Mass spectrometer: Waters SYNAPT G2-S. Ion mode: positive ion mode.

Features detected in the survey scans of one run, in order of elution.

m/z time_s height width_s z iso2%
817.662 948 4.0e3 24 1 24
829.663 948 3.0e3 20 1 -
782.719 948 2.5e3 37 1 18
820.736 948 2.4e3 25 1 -
268.978 948 2.2e3 93 - -
835.751 948 2.1e3 28 1 -
841.674 948 1.9e3 28 - -
801.686 948 1.6e3 24 1 -
355.069 953 1.1e4 234 1 24
796.735 953 5.8e3 25 1 -
843.680 953 4.6e3 20 1 -
848.769 953 3.9e3 17 1 -
837.767 953 3.5e3 28 - -
808.734 953 3.0e3 33 1 -
207.032 953 2.7e3 195 - -
827.706 953 1.5e3 24 1 -
415.035 956 6.3e3 199 1 -
341.017 956 5.5e3 174 1 23
822.750 956 5.1e3 28 1 -
831.679 956 4.8e3 28 1 -
836.767 956 3.9e3 25 - -
844.683 956 2.7e3 25 - -
429.087 956 2.4e3 222 - -
343.992 956 1.7e3 224 - -
834.741 956 1.4e3 32 - -
824.765 961 5.7e3 28 1 13
810.753 961 5.6e3 28 1 18
845.694 961 5.1e3 33 1 17
326.965 961 4.0e3 94 1 15
266.999 961 3.3e3 122 - -
551.502 961 2.0e3 28 1 -
324.986 961 1.7e3 105 - -
838.776 965 3.5e3 28 1 17
221.084 981 2.0e3 182 - -
209.012 981 1.5e3 130 - -
357.012 985 2.1e3 146 1 -
550.626 990 5.4e3 121 1 -
799.242 990 3.7e3 49 - -
612.180 1005 1.1e4 251 1 18
536.163 1010 5.8e3 236 - -
297.045 1010 2.0e3 179 - -
371.064 1013 2.0e3 219 - -
209.170 1018 3.8e3 33 - -
686.199 1026 2.8e4 256 - -
610.181 1026 2.4e4 259 - -
308.185 1030 2.3e3 232 - -
310.200 1033 2.1e3 264 1 -
503.105 1042 1.7e3 206 - -
611.182 1050 1.5e4 247 - -
538.162 1050 2.1e3 202 1 20
209.165 1050 2.1e3 146 - -
758.219 1055 5.5e4 276 1 57
684.200 1055 5.5e4 252 1 -
687.199 1055 1.2e4 251 1 17
537.164 1058 3.1e3 232 - -
124.087 1078 1.5e3 170 - -
763.215 1083 2.7e3 223 - -
133.086 1087 1.7e3 239 - -
836.223 1184 2.0e3 32 1 -
727.224 1188 1.5e3 130 - -
752.233 1200 1.5e3 315 - -
762.227 1204 1.4e3 23 - -
803.235 1225 2.5e3 28 - -
153.090 1225 1.5e3 80 - -
725.226 1240 2.9e3 158 1 -
706.135 1333 1.9e3 57 - -
803.253 1447 1.5e3 33 - -
